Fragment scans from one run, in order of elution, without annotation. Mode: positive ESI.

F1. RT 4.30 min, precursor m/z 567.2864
Mid-size peaks: 120.0804	137.0777	175.1175	200.1406	201.1167	202.0842	203.1113	237.1232	266.1196	292.1283	340.1940	341.1988	350.1356	438.2531	460.2512	478.2570	550.3334 | Big peaks: 136.0757	235.1177	265.1180	293.1106	437.2485

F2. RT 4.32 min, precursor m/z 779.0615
Mid-size peaks: 120.0824	126.0215	337.2510	412.1846	460.2501	465.2765	479.2675	481.2800	496.2799	516.2908	520.2662	607.9611 | Big peaks: 237.1217	265.1194	462.2648	463.2612	464.2748	478.2623	480.2738	498.2930	607.3008	607.6246

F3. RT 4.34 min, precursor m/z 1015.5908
Small peaks: 460.2514	465.2721	478.2586	497.2730	514.2799	1015.5865 | Mid-size peaks: 337.2512	464.2777	481.2788	482.2843	496.2712	499.2910	500.2961	517.2992 | Big peaks: 462.2662	463.2699	480.2760	498.2869	516.2984

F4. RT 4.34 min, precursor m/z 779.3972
Small peaks: 460.2575	539.2994	540.3279 | Mid-size peaks: 237.1202	265.1160	337.2520	338.2628	412.1901	464.2715	465.2772	481.2783	499.2874	500.2920	501.2822	516.2999	517.3096	538.2782	607.2986 | Big peaks: 462.2682	463.2710	480.2775	498.2888

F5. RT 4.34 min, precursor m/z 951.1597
Small peaks: 177.0660	337.2549	465.2669	478.2553	498.2309	514.2847	517.2964	870.4172 | Mid-size peaks: 433.2383	464.2629	481.2788	483.2787	499.2786	516.2869	910.4122	910.9314	911.4459 | Big peaks: 441.1982	462.2663	463.2689	480.2743	498.2882

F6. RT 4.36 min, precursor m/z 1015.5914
Small peaks: 518.2988 | Mid-size peaks: 337.2487	464.2758	481.2784	482.2766	499.2883	500.2894	517.2980 | Big peaks: 462.2653	463.2692	480.2748	498.2870	516.2987

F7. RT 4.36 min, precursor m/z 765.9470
Small peaks: 338.2521	465.2733	518.2930 | Mid-size peaks: 337.2488	464.2680	481.2802	482.2787	499.2841	500.2977	517.3052 | Big peaks: 462.2635	463.2681	480.2725	498.2846	516.2975

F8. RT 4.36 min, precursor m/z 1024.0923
Small peaks: 464.2769	482.2709	1014.5776 | Mid-size peaks: 463.2699	481.2799	496.2874	500.2870	516.2428	518.2941	538.2787	1011.5319	1013.5889	1016.5907	1017.5941	1018.5955 | Big peaks: 462.2675	480.2769	498.2899	499.2884	516.2969	517.3002	1015.5897

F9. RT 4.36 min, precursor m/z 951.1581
Mid-size peaks: 337.2501	441.2043	464.2590	465.2719	478.7378	481.2863	482.2771	499.2925	500.2743	517.2849	517.3124	779.4026	779.7097	779.7465	910.4542	910.9422	926.5875 | Big peaks: 462.2664	463.2723	480.2732	498.2844	516.3006

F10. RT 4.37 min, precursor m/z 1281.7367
Mid-size peaks: 462.2620	480.2773	496.2571	499.2878	517.2980	533.3293	588.3491	740.3801	1006.5273	1014.5810	1015.5799	1015.6314	1016.5981	1030.5808	1033.3845	1033.6030	1035.6311	1110.5664 | Big peaks: 498.2856	516.2954	1031.5911	1032.5898

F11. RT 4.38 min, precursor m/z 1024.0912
Mid-size peaks: 187.1065	341.1967	463.2690	481.2748	482.2639	496.2722	498.1533	499.2888	500.2945	517.3027	1011.5548	1013.5580	1014.5725	1016.5906	1017.5878	1021.1932	1022.0822 | Big peaks: 462.2660	480.2745	498.2843	516.2963	1015.5919

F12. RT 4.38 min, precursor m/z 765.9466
Small peaks: 215.1424	357.2680	483.2676	500.2189	519.2919 | Mid-size peaks: 337.2474	462.2047	464.2722	481.2815	482.2749	499.2956	500.2889	517.2900 | Big peaks: 462.2634	463.2668	480.2742	498.2861	516.2982

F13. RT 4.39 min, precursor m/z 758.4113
Mid-size peaks: 197.1342	208.0621	213.1501	229.1131	276.1351	318.1166	319.2362	338.2566	463.2655	464.2770	481.2433	481.2791	482.2539	482.2860	484.3058	485.3005	498.2862	499.2896	516.3019 | Big peaks: 337.2502	462.2662	480.2767

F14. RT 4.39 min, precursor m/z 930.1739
Mid-size peaks: 293.2366	412.2115	464.2755	465.2585	481.2760	482.2608	482.2825	499.2878	500.2764	500.3086	517.2965	877.9087	878.9178	878.9678	879.0186	879.4487	928.4768 | Big peaks: 462.2668	463.2712	480.2816	498.2889	516.2913

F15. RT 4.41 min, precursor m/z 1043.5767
Mid-size peaks: 463.2713	482.2666	499.2948	517.2937	518.3059	532.3238	533.3250	534.3325	535.3240	1032.5059	1035.5704	1035.6201	1036.5583 | Big peaks: 462.2624	480.2758	498.2839	516.2961	538.2793	1031.5923	1032.5946	1033.5817	1034.5896

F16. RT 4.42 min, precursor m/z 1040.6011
Mid-size peaks: 227.1761	463.2571	481.2802	482.2821	499.2881	500.2900	501.2901	517.2930	518.2941	533.3232	534.3271	538.2765	1034.5985	1035.5953	1037.5786 | Big peaks: 462.2604	480.2770	498.2831	516.2950	1031.5895	1032.6062	1033.5758

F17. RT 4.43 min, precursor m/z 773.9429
Small peaks: 518.2972 | Mid-size peaks: 337.2506	464.2664	481.2784	482.2772	499.2886	500.2873	517.3008 | Big peaks: 462.2641	463.2672	480.2751	498.2849	516.2961

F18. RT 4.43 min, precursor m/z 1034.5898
Small peaks: 1013.5771 | Mid-size peaks: 337.2499	464.2657	482.2781	500.2865	517.2994	518.2985	1034.5906 | Big peaks: 462.2650	463.2685	480.2754	481.2785	498.2861	499.2898	516.2964	1031.5865	1032.5895

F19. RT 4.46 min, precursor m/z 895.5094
Small peaks: 228.1766	327.2449	516.2994	589.3770	639.3749	688.3707 | Mid-size peaks: 227.1753	326.2437	425.3103	426.3174	463.2690	480.2759	481.2795	498.2892	499.2900	588.3733	687.3558	850.4146 | Big peaks: 462.2649	637.8663	638.3669	638.8677

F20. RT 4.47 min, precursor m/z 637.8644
Small peaks: 376.2195	426.3161	475.2856 | Mid-size peaks: 86.0979	136.0757	171.1467	199.1424	200.1809	213.1590	228.1765	312.2238	327.2440	344.1797	362.2038	397.3134	425.3087	425.7146	489.3049	588.3749 | Big peaks: 199.1783	227.1728	326.2407

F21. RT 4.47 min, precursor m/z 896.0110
Mid-size peaks: 199.1771	327.2451	397.3140	426.3101	481.2791	516.2957	588.3771	639.3670	688.3548	850.4122	851.4407 | Big peaks: 227.1734	326.2400	425.3113	462.2668	463.2646	480.2747	498.2857	637.8614	638.3668	638.8719	687.3560

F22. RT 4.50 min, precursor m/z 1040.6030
Mid-size peaks: 463.2784	464.2600	464.2940	481.2778	500.2804	518.2862	518.3327	533.3216	785.4081	1031.4856	1034.5776	1036.5874 | Big peaks: 462.2638	480.2719	498.2833	499.2864	516.2952	517.3008	538.2721	1031.5911	1032.5973	1033.5820

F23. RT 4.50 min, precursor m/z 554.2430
Small peaks: 111.0729	166.0825	184.1291	336.1426 | Mid-size peaks: 116.0738	120.0820	185.0970	185.1629	213.0844	213.1616	217.1324	229.1536	243.1403	287.1959	319.2411	328.2069	337.2410	429.2253	457.2041	536.2410	537.2338 | Big peaks: 554.2449

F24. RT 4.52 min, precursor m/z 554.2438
Small peaks: 108.0142	249.1113	489.3243 | Mid-size peaks: 120.0785	129.1046	138.0452	177.0501	197.1303	213.0920	213.1600	215.1392	225.1926	227.1123	250.1229	277.1154	355.1741	376.1516	463.2973	518.2122	536.2358	537.2310 | Big peaks: 554.2429

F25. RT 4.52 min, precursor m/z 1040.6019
Mid-size peaks: 463.2718	464.2581	481.2629	482.2920	499.2960	500.2898	501.2952	518.2932	533.3185	538.2786	539.2496	1031.3787	1034.5957	1037.5706 | Big peaks: 462.2655	480.2799	498.2930	516.2960	517.2966	1031.5938	1032.5905	1033.5969

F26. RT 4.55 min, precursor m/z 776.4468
Small peaks: 518.2958 | Mid-size peaks: 337.2508	464.2669	481.2792	482.2769	499.2890	500.2892	517.3008 | Big peaks: 462.2654	463.2682	480.2757	498.2869	516.2977

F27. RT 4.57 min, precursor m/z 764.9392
Small peaks: 199.1085	254.1532	319.2468	444.2516 | Mid-size peaks: 209.0814	229.1560	319.2220	337.2478	401.2892	463.2732	464.2693	480.2061	481.2768	482.2661	482.2968	499.2919	500.2916	517.3033 | Big peaks: 462.2643	480.2791	498.2890	516.2972

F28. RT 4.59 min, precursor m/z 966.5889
Mid-size peaks: 207.0730	463.2751	464.2688	481.2768	482.2688	499.2962	516.3041	570.3247	627.3252	627.3733	727.4269	840.4940	966.5980 | Big peaks: 244.1659	357.2533	385.2425	462.2676	480.2750	498.2878	513.3026	726.4060	839.4969

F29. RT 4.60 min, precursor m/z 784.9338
Mid-size peaks: 177.0520	187.0740	245.0574	263.1334	337.2524	464.2584	465.2843	481.2778	482.2710	483.2874	499.2938	516.2961	517.3133	520.2657	538.2349	540.2796 | Big peaks: 462.2686	463.2700	480.2767	498.2831	538.2812	539.2871

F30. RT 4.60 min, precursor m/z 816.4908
Small peaks: 465.2771	515.3108 | Mid-size peaks: 244.1593	299.1351	338.2507	339.2650	357.2427	442.2602	463.2682	464.2772	471.3528	481.2733	482.2821	498.2867	499.2856	514.3071	538.2875	570.3162	726.4000 | Big peaks: 337.2462	462.2638	480.2759

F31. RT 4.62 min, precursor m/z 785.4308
Mid-size peaks: 171.1117	207.0694	217.1133	229.1482	263.1320	337.2545	338.2638	434.2252	463.2758	464.2639	465.2618	475.2961	481.2725	498.2912	499.2774	500.2198	516.3007	539.2878	546.3310 | Big peaks: 462.2650	480.2741	538.2811

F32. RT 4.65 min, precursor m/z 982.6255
Small peaks: 177.0522	190.0552	319.2363	413.3060	431.2961	431.3217	518.2997 | Mid-size peaks: 126.0257	337.2486	338.2553	464.2648	481.2778	482.2807	499.2866	500.2887	517.3034	520.2687 | Big peaks: 462.2661	463.2683	480.2786	498.2858	516.2965

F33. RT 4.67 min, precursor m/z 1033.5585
Mid-size peaks: 207.0618	326.2344	430.2951	462.2620	463.2744	464.2778	481.2754	499.2909	500.2874	501.2912	520.2753	523.2632	538.2838	608.3720	689.6871	1013.6108	1030.2467 | Big peaks: 480.2746	498.2852	516.2958	517.3003	1031.5796

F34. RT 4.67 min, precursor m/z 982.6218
Mid-size peaks: 126.0260	148.0597	177.0537	178.0657	183.1455	207.0648	337.2499	373.1507	430.2830	463.2659	464.2711	482.2665	499.2841	500.2744	516.2921	517.3007	520.2672	554.2427 | Big peaks: 462.2648	480.2782	481.2742	498.2891

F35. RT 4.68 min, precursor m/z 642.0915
Mid-size peaks: 86.0974	178.0614	199.1812	201.1264	226.1148	227.1803	229.1567	284.1715	355.2071	464.2749	476.2402	498.2805	538.2281	623.3135 | Big peaks: 126.0216	195.0868	308.1726	337.2504	355.2639	462.2601	480.2743	481.2744

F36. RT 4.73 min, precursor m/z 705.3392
Small peaks: 120.0819	136.0749	159.0843	177.0558	191.0509	200.1362	212.1015	229.1465	233.1533	463.2697 | Mid-size peaks: 126.0197	185.1244	187.0847	199.1453	209.0695	337.2505	355.2599	462.2646	480.2762 | Big peaks: 162.0546	190.0493	208.0594

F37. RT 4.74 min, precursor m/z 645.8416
Mid-size peaks: 126.0211	167.0947	201.1247	208.0632	227.1435	284.1702	308.1680	319.2403	338.2524	450.2366	464.2676	468.2499	480.2739	481.2748	498.2585	499.2585	539.7775	644.0122 | Big peaks: 195.0859	337.2518	462.2646	463.2676

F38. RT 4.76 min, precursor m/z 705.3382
Mid-size peaks: 120.0805	126.0234	143.1197	146.0603	148.1178	159.0898	161.1313	175.1502	187.1401	190.0488	199.1849	226.1512	229.1588	263.1430	273.1526	331.0844	338.2533	355.2756	373.2638	480.2761 | Big peaks: 162.0531	208.0584

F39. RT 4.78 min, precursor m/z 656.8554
Mid-size peaks: 147.1092	167.0955	253.1920	269.1829	284.1696	308.1696	349.2903	367.3089	503.2939	538.2183	605.3495	652.3132 | Big peaks: 195.0863	377.2819	395.2933	502.2991	504.3063	505.3095	520.3080	521.3072	522.3175	651.3038

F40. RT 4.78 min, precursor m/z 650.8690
Mid-size peaks: 86.0944	112.1120	120.0787	195.0851	226.1983	255.2057	263.1420	353.2534	391.1461	424.3354	452.3428	462.2640	463.2723	477.2896	518.2790	610.2621	614.3893 | Big peaks: 225.1932	253.1900	352.2581	451.3242	476.2819

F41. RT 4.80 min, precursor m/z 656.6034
Mid-size peaks: 167.0923	226.1140	271.2059	284.1735	344.1850	349.2833	378.2861	443.3139	652.3076 | Big peaks: 195.0870	269.1874	308.1717	377.2896	395.2895	396.2984	482.2542	502.2984	503.3054	504.3060	520.3060	521.3115	651.3089

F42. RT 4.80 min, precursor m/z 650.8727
Mid-size peaks: 86.0977	112.1152	113.1153	129.1005	195.0929	211.1790	226.1957	229.1531	231.0598	233.1645	254.1934	263.1389	351.2710	391.1545	423.3338	452.3349	476.2839	538.2225 | Big peaks: 225.1933	253.1915	352.2571	451.3269

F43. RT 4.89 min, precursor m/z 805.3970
Mid-size peaks: 120.0821	121.0844	187.1066	233.1592	262.1463	295.1889	301.2110	317.1480	362.1175	363.1694	425.2115	447.2547	462.2585	475.2469	476.2590	532.2710	554.2509	633.3079	717.3164	718.3308 | Big peaks: 215.1008	362.1684

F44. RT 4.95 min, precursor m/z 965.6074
Small peaks: 434.2515	649.1966 | Mid-size peaks: 207.0606	208.0578	337.2483	338.2547	449.3059	450.3084	465.2852	466.2156	468.3190	482.2899	500.2959	520.2909 | Big peaks: 412.2845	413.2849	430.2929	431.3037	448.3053	464.2759	466.3149	467.3135

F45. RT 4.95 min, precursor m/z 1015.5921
Small peaks: 412.2817	481.2801	484.2947	517.3024	517.3416	524.2916 | Mid-size peaks: 339.2618	463.2694	466.2884	467.2727	483.2901	499.2884	500.2999	516.2953	522.2798	1015.5920 | Big peaks: 462.2646	464.2776	465.2845	480.2718	482.2899	498.2852

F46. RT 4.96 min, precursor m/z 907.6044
Small peaks: 400.1803	484.2882 | Mid-size peaks: 337.2484	338.2415	355.2734	372.2095	374.2927	390.2550	391.3002	410.3138	465.2867	466.2800	482.2899	483.2918	907.6002 | Big peaks: 354.2773	372.2863	373.2931	390.2982	408.3091	409.3088	464.2816

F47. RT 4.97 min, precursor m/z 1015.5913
Small peaks: 86.0984	126.0215	463.2601	501.2993	523.2871	1000.5720	1000.6368 | Mid-size peaks: 462.2675	465.2844	466.2818	481.2749	483.2914	484.2921	498.2857	499.2881	500.3003	516.2986	522.2835	1015.5937 | Big peaks: 464.2812	480.2763	482.2905

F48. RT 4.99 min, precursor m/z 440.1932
Small peaks: 89.0369	110.0681	117.0298	143.0774	195.0873	209.0960	273.1848	303.2201	325.0957	337.2382	351.0782	407.2292	423.1434 | Mid-size peaks: 119.0861	120.0779	145.0275	146.0312	177.0251	178.0536	308.0667 | Big peaks: 177.0534

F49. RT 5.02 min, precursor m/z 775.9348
Mid-size peaks: 185.1300	203.1068	211.0953	298.2094	300.1499	303.1370	316.1673	429.2559	462.1861	462.2551	465.2808	465.3106	479.1686	482.2904	522.2806	524.2952	524.7688	538.2491	565.2886	576.3283 | Big peaks: 299.1334	464.2810

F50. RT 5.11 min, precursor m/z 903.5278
Small peaks: 397.3167 | Mid-size peaks: 136.0742	200.1405	219.1063	227.1686	317.1682	326.2415	327.2486	376.2214	425.3056	426.2867	426.3117	476.2965	480.2223	489.2998	490.3058	560.3648	588.3755	589.3693	903.5375 | Big peaks: 316.1631	479.2280

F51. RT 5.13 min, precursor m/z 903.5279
Small peaks: 219.1132	244.1259	462.2735	578.2850 | Mid-size peaks: 227.1777	229.1154	261.1244	312.2328	317.1652	326.2369	425.3073	475.2920	479.2263	480.2330	489.3034	490.3080	560.3736	561.3846	588.3763	589.3815	903.5276 | Big peaks: 316.1617

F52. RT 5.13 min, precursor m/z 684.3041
Mid-size peaks: 123.1180	126.0202	135.1146	147.0461	149.1296	152.0757	175.1088	177.0546	178.1293	191.0837	204.1028	233.1576	234.0827	308.1608	358.2007	359.2076	509.2819	622.0355 | Big peaks: 151.0732	191.1044	205.1190	508.2693

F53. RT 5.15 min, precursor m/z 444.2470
Mid-size peaks: 102.0533	110.0731	122.0600	124.1133	130.0256	130.0495	140.1106	145.0292	177.0504	178.0580	187.1410	192.0655	235.1109	235.1390	235.1581	251.1750	279.1745	343.1949	429.2582 | Big peaks: 138.0902	148.0591	207.1466

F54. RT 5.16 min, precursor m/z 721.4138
Mid-size peaks: 101.0714	109.1004	130.0613	147.1152	186.0844	199.1790	201.1289	216.1374	228.0679	236.1142	276.1331	316.1841	318.6909	358.1884	395.2865	412.2651	415.3176	462.2617	475.2915	546.2252	615.2776 | Big peaks: 215.1366

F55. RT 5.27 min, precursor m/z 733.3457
Mid-size peaks: 120.0840	159.0877	205.0934	233.1628	234.0926	235.1477	249.1224	263.1142	293.2124	345.1532	346.1455	361.2723	363.1619	375.2074	380.2555	380.2935	381.3008	476.1971	499.2245 | Big peaks: 234.1221	262.1137	379.2932

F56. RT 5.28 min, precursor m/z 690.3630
Mid-size peaks: 91.0530	110.0695	126.0229	158.1000	159.0930	199.1427	200.1356	255.2067	288.1980	379.2985	380.3037	463.2684	464.2613	465.2753	475.3481	549.7513	653.3286	687.3090 | Big peaks: 136.0752	192.0630	337.2531	462.2612

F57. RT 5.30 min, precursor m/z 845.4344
Small peaks: 207.0654	229.1154	247.1526	302.1621	343.1775	383.3224	389.2092	474.2873	496.2585	534.2491 | Mid-size peaks: 219.1317	329.1747	347.1882	361.2837	381.2930	462.2675	688.3792 | Big peaks: 379.2916	380.2963

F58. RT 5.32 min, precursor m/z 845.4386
Mid-size peaks: 201.1183	220.1333	242.1454	329.1800	330.1636	347.1942	348.1981	361.2881	381.3076	383.3058	442.2698	460.2847	462.2536	470.2338	480.2737	496.2774	670.3598	688.3658	689.3776 | Big peaks: 219.1331	379.2905	380.3019

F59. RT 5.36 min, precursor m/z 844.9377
Mid-size peaks: 137.0812	213.1586	220.1389	230.1090	242.1487	328.1872	329.1828	330.1712	344.1903	348.1916	360.1971	361.1842	378.1943	460.2763	470.2439	553.2731	670.3514	689.3657	844.9434 | Big peaks: 219.1329	347.1900	688.3657

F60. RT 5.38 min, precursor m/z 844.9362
Mid-size peaks: 201.1223	213.1628	230.1097	242.1428	247.0742	326.1741	328.1824	329.1797	330.1649	345.1890	347.1526	378.2016	460.2761	470.2364	491.2861	553.2805	689.3848	842.4692 | Big peaks: 219.1308	344.1884	347.1904	688.3674

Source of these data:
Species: Mus musculus
MS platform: maXis
Study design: Antibiotic-treated mice were gavaged with individual bile acids (glycocholic, taurocholic, tyrosocholic, or a phenylalanocholic/leucocholic/tyrosocholic mix) or vehicle. Tissues and blood from many body sites were profiled by LC-MS to map bile acid distribution.
Material: ileum
Method: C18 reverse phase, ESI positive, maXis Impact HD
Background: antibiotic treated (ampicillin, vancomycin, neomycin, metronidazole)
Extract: methanol-water (7:3)
Health: healthy
Treatment: gavage of Taurocholic acid
Project: Antibiotic Mice All Tissue
Keywords: Antibiotics, Bile Acids, Mice tissue
Accession: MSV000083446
